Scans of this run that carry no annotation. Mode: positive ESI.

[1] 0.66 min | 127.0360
strong (>30%): 127.0388
medium (5-30%): 84.9582
weak (<5%): 83.0841 84.0367 85.0399 102.9667

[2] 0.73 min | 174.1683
strong (>30%): 156.1382
medium (5-30%): 82.0675 86.0703 122.0187 125.9640 139.0738 146.9583 149.9396 157.1444 174.1690

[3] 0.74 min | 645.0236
strong (>30%): 129.0996 212.9152 338.0001 382.9116 415.4366 479.7866 506.7072 511.0794 521.4465 565.1119

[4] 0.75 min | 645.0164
strong (>30%): 252.9873 310.9588 341.0471 645.0073
medium (5-30%): 167.0273 219.0376 335.0816 337.0929 378.1335 561.4997

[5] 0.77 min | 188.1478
strong (>30%): 128.1067 145.1331
medium (5-30%): 86.0940 114.0905 129.1124 146.1374 169.1364 181.9496 188.1470
weak (<5%): 131.1164

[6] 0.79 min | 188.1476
strong (>30%): 86.0954 128.1060 145.1334 188.1481
medium (5-30%): 114.0897 129.1090 146.1360 153.9562 169.1340 181.9528

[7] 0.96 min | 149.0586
strong (>30%): 149.0602
medium (5-30%): 88.0721 102.9693 105.0315 108.0792 110.0832
weak (<5%): 122.0172

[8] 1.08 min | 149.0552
strong (>30%): 149.0589
medium (5-30%): 84.0442 102.9724 104.0112 105.0316 129.9772 130.0478 130.0861
weak (<5%): 99.0438

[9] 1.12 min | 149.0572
strong (>30%): 105.0335 149.0601
medium (5-30%): 80.9477 95.0501 102.0503 122.0183 129.1608 130.0018 138.0268 146.0248

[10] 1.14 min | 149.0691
strong (>30%): 84.0383 97.9874 103.0549 105.0311 106.0344 113.0300 122.0191 132.0065 133.9915

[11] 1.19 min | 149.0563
strong (>30%): 149.0599
medium (5-30%): 84.9580 105.0335 119.0470 130.0823 134.0413 144.9837
weak (<5%): 122.0196

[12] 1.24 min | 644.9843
strong (>30%): 186.9623 234.9889 322.7811 337.0965 348.0027 389.0226 494.2283 494.5475 616.4669 643.0012

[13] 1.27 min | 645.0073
strong (>30%): 419.3532 622.0280 645.0085
medium (5-30%): 381.9441 447.0250 485.5639 487.2590 547.4608 566.3282 636.3409

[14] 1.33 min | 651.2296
strong (>30%): 337.1078
medium (5-30%): 302.9100 322.1991 338.1038 356.1142 395.3942 444.5445 461.4818 524.9541 602.0270

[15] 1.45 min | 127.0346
strong (>30%): 84.9582 102.9753 110.0612
medium (5-30%): 80.0468 85.9610 109.0681 120.9649 125.0814

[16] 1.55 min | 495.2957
strong (>30%): 495.2911
medium (5-30%): 129.1402 146.0675 155.1185 164.0601 240.1161 244.1396 264.0188 390.9892 399.4423

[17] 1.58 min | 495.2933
strong (>30%): 495.2982
medium (5-30%): 171.0753 178.9877 251.1024 256.0471 305.0306 348.0728 349.9882 434.3950 493.2804

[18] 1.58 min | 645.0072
strong (>30%): 176.0050 221.2718 226.1048 437.0325 459.9785 472.9529 495.3493 515.5300 563.0162 645.0161

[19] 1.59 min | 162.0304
strong (>30%): 144.0408
medium (5-30%): 95.0845 101.9457 117.0497

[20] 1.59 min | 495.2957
strong (>30%): 493.2872 495.2980
medium (5-30%): 218.0352 263.0658 298.1681 317.9889 354.1142 388.0268 486.5244 488.7455

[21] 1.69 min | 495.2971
strong (>30%): 495.3002
medium (5-30%): 112.1125 155.1178 161.0487 212.1668 261.0302 317.1834 339.0872 490.2197 493.2890

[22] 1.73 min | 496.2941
strong (>30%): 98.0946 112.1103 148.1046 214.1940 239.1091 253.0831 408.8782 431.1526 477.0690 493.2946

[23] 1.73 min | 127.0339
strong (>30%): 84.9576
medium (5-30%): 81.0336 108.0412

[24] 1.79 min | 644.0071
strong (>30%): 644.0082
medium (5-30%): 125.9942 621.9945 641.5002
weak (<5%): 245.0508 311.9904 411.0631 530.1926 531.8256 640.8679

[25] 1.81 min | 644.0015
strong (>30%): 644.0087
medium (5-30%): 194.9348 241.0441 405.0275 487.6860 495.6046 502.7112 602.0300 622.0220 641.0175

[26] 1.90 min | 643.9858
strong (>30%): 271.8942 308.9745 317.9633 413.9212 462.8768 468.7947 520.1637 602.0140 637.9620 641.0087

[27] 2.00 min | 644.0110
strong (>30%): 644.0132
medium (5-30%): 290.8136 356.9155 358.0517 404.8771 505.4226 526.4827 554.3610 602.0352 641.0113

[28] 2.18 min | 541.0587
strong (>30%): 271.0342
medium (5-30%): 156.0105 191.9648 209.0812 272.0385 274.0367 361.9579 389.4635 403.9611 454.9313

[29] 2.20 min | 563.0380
strong (>30%): 293.0148
medium (5-30%): 290.0154 294.0282 295.0110 298.0170 310.9990 311.0279 365.0054 399.4676 458.9394

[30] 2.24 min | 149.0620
strong (>30%): 149.0604
medium (5-30%): 84.0406 91.0508 105.0316 129.0249 131.9908 132.0997
weak (<5%): 122.0142

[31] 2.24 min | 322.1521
strong (>30%): 191.0875 303.1339
medium (5-30%): 84.0782 103.0219 114.0523 120.0471 132.0483 149.0722 159.0560 181.1005

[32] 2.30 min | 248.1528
strong (>30%): 225.0915 229.2022 248.1545
medium (5-30%): 119.0485 129.1405 131.0452 155.1189 217.0516 226.0943 231.1359

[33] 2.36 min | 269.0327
strong (>30%): 92.0497 108.0480 125.0585 160.0328 186.0470 195.0540 219.0130 223.0251 241.0388 253.1803

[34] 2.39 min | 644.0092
strong (>30%): 644.0132
medium (5-30%): 176.9713 357.0165 479.0943 484.9840 489.0641 495.2905 511.1473 595.2407 602.0179

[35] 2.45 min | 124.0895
strong (>30%): 124.0884
medium (5-30%): 84.0392 84.9616 115.9635

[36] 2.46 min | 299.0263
strong (>30%): 184.0072 299.0220
medium (5-30%): 85.0997 109.0897 115.0208 142.9685 153.0834 185.0045 249.0709 268.0526

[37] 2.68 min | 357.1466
strong (>30%): 357.1483
medium (5-30%): 191.1039 228.0653 355.1674
weak (<5%): 150.0648 241.1590 263.9682 264.9690 314.0510 355.2769

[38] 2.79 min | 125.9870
strong (>30%): 84.9589
medium (5-30%): 84.0383 102.9712 109.0291 120.9886

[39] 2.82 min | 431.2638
strong (>30%): 307.1881 431.2688
medium (5-30%): 138.8307 186.0818 262.1900 282.1763 306.3487 341.1402 378.6623 427.0188

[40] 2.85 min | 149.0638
strong (>30%): 104.0065 105.0236 106.0373 118.9811 130.0074 130.0332 131.0736 146.0449

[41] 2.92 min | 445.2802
strong (>30%): 445.2793
medium (5-30%): 201.0370 283.0299 283.1045 321.1989 322.2054 365.9030 385.1471 397.4082 426.1045

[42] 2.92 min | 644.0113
strong (>30%): 644.0056
medium (5-30%): 178.9862 271.0898 341.2090 404.8863 405.0647 426.1403 518.0448 542.8155 602.0247

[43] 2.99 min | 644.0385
strong (>30%): 152.0264 198.9713 255.9886 270.9243 336.9342 368.0667 388.3349 397.0200 623.0365 641.0053

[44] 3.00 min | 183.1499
strong (>30%): 156.1380 183.1512
medium (5-30%): 85.0631 97.9662 140.9456 143.0879 148.9766 157.1497 159.9703 161.1211

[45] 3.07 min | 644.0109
strong (>30%): 644.0051
medium (5-30%): 363.0082 384.4382 413.1738 519.6970 538.6880 622.0316 640.9969 641.3057 642.0100

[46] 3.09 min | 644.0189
strong (>30%): 644.0110
medium (5-30%): 159.0952 169.0975 180.1045 243.1223 368.1433 373.9651 379.1586 388.9151 396.2910

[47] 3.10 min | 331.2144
strong (>30%): 149.0587 331.2099
medium (5-30%): 150.0615 224.1671 241.9024 258.1400 275.0300 279.9445 301.0514 329.1894

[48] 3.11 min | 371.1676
strong (>30%): 170.9267 185.9418 290.0074 314.1625 321.9581 322.9173 329.9180 348.0077 349.0024 369.1574

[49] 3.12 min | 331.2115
strong (>30%): 149.0591 331.2106
medium (5-30%): 104.0558 149.0211 178.9901 230.8664 260.1534 269.1382 288.1250 329.1956

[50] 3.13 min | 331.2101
strong (>30%): 149.0603 331.2089
medium (5-30%): 150.0656 329.1945
weak (<5%): 101.0580 105.0341 177.0125 192.0340 197.0077 270.1311

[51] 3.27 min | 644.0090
strong (>30%): 644.0140
medium (5-30%): 299.9346 431.2588 480.0430 531.0053 536.9973 549.8562 558.6110 559.0193 603.0217

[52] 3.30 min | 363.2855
strong (>30%): 145.0967 274.1863 275.1847 291.2067 345.2636 363.2862
medium (5-30%): 100.9425 191.1197 241.0914 288.3307

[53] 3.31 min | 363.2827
strong (>30%): 363.2809
medium (5-30%): 84.0804 105.0349 144.0926 159.0154 171.1026 175.0814 232.1733 275.0856 345.2580

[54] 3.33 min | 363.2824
strong (>30%): 119.0883 164.0710 196.1147 252.1494 274.1791 311.2994 320.9164 363.2842
medium (5-30%): 149.0408 195.1296

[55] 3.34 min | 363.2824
strong (>30%): 344.2695 363.2830
medium (5-30%): 121.1014 129.1459 133.1038 161.1334 261.0272 291.2033 317.2705 340.9113

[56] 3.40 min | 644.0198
strong (>30%): 157.0507 223.0279 228.1404 299.9554 305.8871 439.4377 509.3737 586.2872 599.1764 640.9789

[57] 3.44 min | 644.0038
strong (>30%): 644.0091
medium (5-30%): 321.9492 366.2603 395.3036 435.0185 458.2173 501.0097 545.0701 640.9948 642.3178

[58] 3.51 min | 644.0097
strong (>30%): 644.0076
medium (5-30%): 115.0851 249.0835 332.0964 337.8395 415.1734 417.2413 482.5486 494.8896 500.6517

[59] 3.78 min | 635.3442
strong (>30%): 387.1904 635.3423
medium (5-30%): 317.0236 388.1875 502.9893 510.2469 511.2644 576.5200 589.2814 589.3135

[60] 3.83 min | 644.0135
strong (>30%): 644.0138
medium (5-30%): 171.0234 177.0653 214.9852 449.0586 457.4561 532.5443 548.0835 560.5438 622.0452

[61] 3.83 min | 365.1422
strong (>30%): 121.0280 138.0914 145.9974 281.0220 295.1210 299.1344 307.1419 324.3198 348.1758 363.1795

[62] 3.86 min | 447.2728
strong (>30%): 447.2762
medium (5-30%): 132.0773 144.0800 147.1159 156.1016 272.1747 273.2223 284.0663 428.3134 430.3267

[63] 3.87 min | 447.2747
strong (>30%): 86.0952 149.1346 281.2440 283.2071 312.9104 325.1356 348.2173 361.0945 428.3268 431.3140

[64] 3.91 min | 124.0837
strong (>30%): 124.0863
medium (5-30%): 123.0496 123.0913 123.9616 124.0052 124.0466

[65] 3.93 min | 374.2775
strong (>30%): 355.2631 356.2668
medium (5-30%): 145.1008 159.1173 213.1633 247.1700 337.2536 374.2746
weak (<5%): 133.1014 199.1483

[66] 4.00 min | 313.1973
strong (>30%): 149.0594 313.1996
medium (5-30%): 105.0329 249.0310 254.1324 271.1485 284.8962 287.0692 287.1344 293.0719

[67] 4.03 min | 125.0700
strong (>30%): 84.0527 84.9572 98.0284 102.9679

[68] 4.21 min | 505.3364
strong (>30%): 505.3370
medium (5-30%): 444.3150
weak (<5%): 112.0407 161.0062 357.1392 380.8409 423.1350 465.0114 469.3717 503.3039

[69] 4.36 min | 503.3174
strong (>30%): 503.3193
medium (5-30%): 117.0944 149.0969 172.1202 199.1275 235.9429 307.0016 323.1404 382.0428 384.9359

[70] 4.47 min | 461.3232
strong (>30%): 461.3203
medium (5-30%): 258.0401 321.1071 377.1075 393.9832 400.7133 401.9881 409.3063 430.2515 458.3282

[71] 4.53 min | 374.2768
strong (>30%): 355.2635
medium (5-30%): 145.1021 159.1164 199.1485 213.1639 239.1786 245.1543 254.2065 356.2665 374.2780

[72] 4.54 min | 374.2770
strong (>30%): 355.2632
medium (5-30%): 145.1005 159.1164 199.1469 213.1644 239.1789 245.1531 254.2023 356.2657 374.2766

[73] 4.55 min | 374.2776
strong (>30%): 355.2640 356.2667
medium (5-30%): 213.1644 227.1794 239.1788 245.1547 337.2521 374.2784
weak (<5%): 145.1021 254.2030

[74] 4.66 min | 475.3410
strong (>30%): 475.3374
medium (5-30%): 100.0420 148.0789 199.1513 203.0895 229.9686 294.1422 356.0897 403.1408 473.3134

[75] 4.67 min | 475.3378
strong (>30%): 475.3367
medium (5-30%): 154.0869 214.1593 258.9752 301.1134 321.1624 381.6658 438.9599 467.2604 473.0340

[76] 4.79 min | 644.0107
strong (>30%): 644.0080
medium (5-30%): 275.1045 394.9731 395.0316 481.7789 494.8201 573.3294 621.2537 641.3013 641.3684

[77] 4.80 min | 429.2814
strong (>30%): 429.2829
medium (5-30%): 147.1144 172.0284 187.1223 199.0240 215.0687 246.9240 251.0586 347.2056 387.2427

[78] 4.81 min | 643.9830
strong (>30%): 109.0421 267.0980 351.1178 391.1865 409.1932 487.9126 610.6439 625.5567 639.6638 641.2437

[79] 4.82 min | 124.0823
strong (>30%): 83.0639 84.0415
medium (5-30%): 90.9478

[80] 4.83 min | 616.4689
strong (>30%): 245.9366 247.9370 287.9471 289.9380 393.9668 413.9740 455.9903 477.9898 540.0078 558.0104

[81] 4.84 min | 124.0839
strong (>30%): 124.0866
weak (<5%): 84.0423 96.0429 107.0614

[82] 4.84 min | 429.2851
strong (>30%): 429.2856
medium (5-30%): 164.1199 209.0354 227.1842 239.1818 270.0133 303.1079 307.9955 351.0322 394.4862

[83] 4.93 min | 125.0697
strong (>30%): 84.9584 125.0714
medium (5-30%): 83.0606 84.0617 102.9702 115.9686

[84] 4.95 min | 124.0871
strong (>30%): 124.0863
weak (<5%): 81.0680

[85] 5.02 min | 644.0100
strong (>30%): 644.0099
medium (5-30%): 109.8472 139.0779 249.9536 347.0309 373.6758 419.3621 478.9976 555.8712 579.9705

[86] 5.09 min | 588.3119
strong (>30%): 343.1664
medium (5-30%): 180.1006 188.0890 285.2475 324.0914 344.1659 346.1573 465.2269 504.2661 585.2388

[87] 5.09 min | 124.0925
strong (>30%): 84.9561

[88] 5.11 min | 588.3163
strong (>30%): 343.1647
medium (5-30%): 164.0707 188.0949 225.1429 285.2415 334.1846 344.1689 406.2119 504.2692 585.2793

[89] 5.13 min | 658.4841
strong (>30%): 117.0907 175.1349 233.1744
medium (5-30%): 136.9263 151.0150 291.2126 292.2151 357.1661 425.2875 642.0014

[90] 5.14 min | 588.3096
strong (>30%): 343.1672
medium (5-30%): 188.0904 206.1008 221.1445 269.1318 285.2421 333.1906 344.1610 464.2264 570.3117

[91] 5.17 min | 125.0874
strong (>30%): 84.9580
medium (5-30%): 112.0388 120.9791

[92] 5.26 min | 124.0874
strong (>30%): 124.0870
weak (<5%): 83.0598

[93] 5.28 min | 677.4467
strong (>30%): 677.4446
medium (5-30%): 242.9863 265.9975 337.1066 365.3047 470.8405 568.1273 597.8369 657.0599 674.4951

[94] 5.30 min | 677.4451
strong (>30%): 677.4449
medium (5-30%): 180.1057 319.1518 337.1050 365.1363 418.4333 530.5510 537.9519 563.0461 574.3082

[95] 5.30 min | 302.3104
strong (>30%): 88.0392 144.1050 152.0001 157.1885 162.2086 177.1267 269.0695 274.8942 284.2770 286.7950

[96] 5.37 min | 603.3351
strong (>30%): 188.0921 299.2564 300.2576 519.2870 566.3139 584.3062 603.3381
medium (5-30%): 124.0741 518.2819 567.3084

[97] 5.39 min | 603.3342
strong (>30%): 152.0688 170.0811 299.2562
medium (5-30%): 341.3135 518.2908 519.2899 548.2923 584.3155 585.3177 603.3306

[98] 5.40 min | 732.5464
strong (>30%): 117.0933 233.1775 465.3326 588.5184 715.5104 732.5484
medium (5-30%): 80.9443 184.0750 341.1911 674.6210

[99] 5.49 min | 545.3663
strong (>30%): 545.3674
medium (5-30%): 93.0686 134.9990 163.0045 216.1203 227.0520 316.8898 390.8580 461.1634 505.0408

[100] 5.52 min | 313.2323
strong (>30%): 149.0598 313.2345
medium (5-30%): 83.0900 105.0347 113.0580 168.0368 293.2140 294.2951 295.1460 296.2975

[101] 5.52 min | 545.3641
strong (>30%): 545.3663
medium (5-30%): 89.0597 123.0806 216.9043 326.1624 380.9161 383.3503 463.1677 484.2251 538.8300

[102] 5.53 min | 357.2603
strong (>30%): 357.2625
medium (5-30%): 95.0895 116.9957 123.0801 149.0574 158.0294 198.9666 277.1229 282.0021 298.1619

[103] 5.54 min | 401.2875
strong (>30%): 399.3091 401.2900
medium (5-30%): 135.9987 164.9852 217.1887 231.2909 305.9748 378.0288 383.3341 391.0187

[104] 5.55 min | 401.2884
strong (>30%): 401.2880
medium (5-30%): 383.3230 399.3212
weak (<5%): 97.0637 111.0742 183.1048 281.1828 298.9090 327.0037 384.3086

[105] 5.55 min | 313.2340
strong (>30%): 149.0593
medium (5-30%): 137.1321 150.0623 155.1504 165.0245 168.0415 189.0984 252.0604 255.0559 293.2084

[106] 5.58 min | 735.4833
strong (>30%): 735.4890
medium (5-30%): 91.0551 121.0213 207.1081 234.1123 318.9282 327.2083 401.8282 500.7805 577.1580

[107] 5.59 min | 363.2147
strong (>30%): 363.2200
medium (5-30%): 164.0798 267.0939 289.1731 305.0968 325.2475 339.0334 353.2413 361.1456 361.3171

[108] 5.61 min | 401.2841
strong (>30%): 401.2892
medium (5-30%): 110.0712 113.0950 116.0419 255.0471 343.2241 377.0049 399.2377 399.3021
weak (<5%): 186.9598

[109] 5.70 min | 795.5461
strong (>30%): 795.5441
weak (<5%): 133.9701 156.0659 164.0643 175.1375 251.8175 470.0383 748.9649 792.3412 792.5837

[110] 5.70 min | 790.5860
strong (>30%): 117.0927 790.5822
medium (5-30%): 81.0423 99.0785 109.0636 184.0722 213.9603 353.0085 432.3053 663.0202

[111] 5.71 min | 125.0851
strong (>30%): 84.9596

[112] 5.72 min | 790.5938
strong (>30%): 117.0901 168.0387 184.0718 790.5950
medium (5-30%): 328.1369 349.2565 380.9390 565.2422 759.3386 771.0248

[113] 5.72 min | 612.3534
strong (>30%): 152.0710 188.0889 313.2736 528.3073 532.3045 580.3364 598.3348 612.3574
medium (5-30%): 576.3489 594.3296

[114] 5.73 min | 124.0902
strong (>30%): 83.0574 84.0420

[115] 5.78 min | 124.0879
strong (>30%): 124.0866
weak (<5%): 84.9619 101.0220 108.0431 115.9620

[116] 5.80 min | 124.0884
strong (>30%): 124.0876
weak (<5%): 84.0446

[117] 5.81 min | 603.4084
strong (>30%): 603.4114
medium (5-30%): 341.3032 498.0934 518.2819 553.0966 560.2020 582.2977 587.3621 589.3044 600.3082

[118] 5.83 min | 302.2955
strong (>30%): 284.2943 285.2970
medium (5-30%): 95.0833 111.1160 184.0856 231.9081 266.2868 282.2817 283.2823 300.2901

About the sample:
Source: Homo sapiens
MS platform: impact
Preparation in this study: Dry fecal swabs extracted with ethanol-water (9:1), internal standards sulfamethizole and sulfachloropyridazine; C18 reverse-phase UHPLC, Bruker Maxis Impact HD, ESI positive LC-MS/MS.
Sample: time: day 12; clinical group: healthy; method: C18 reverse phase, ESI positive, Maxis Impact HD; material: feces; extract: ethanol-water (9:1)
Study: Malawi Legume Study
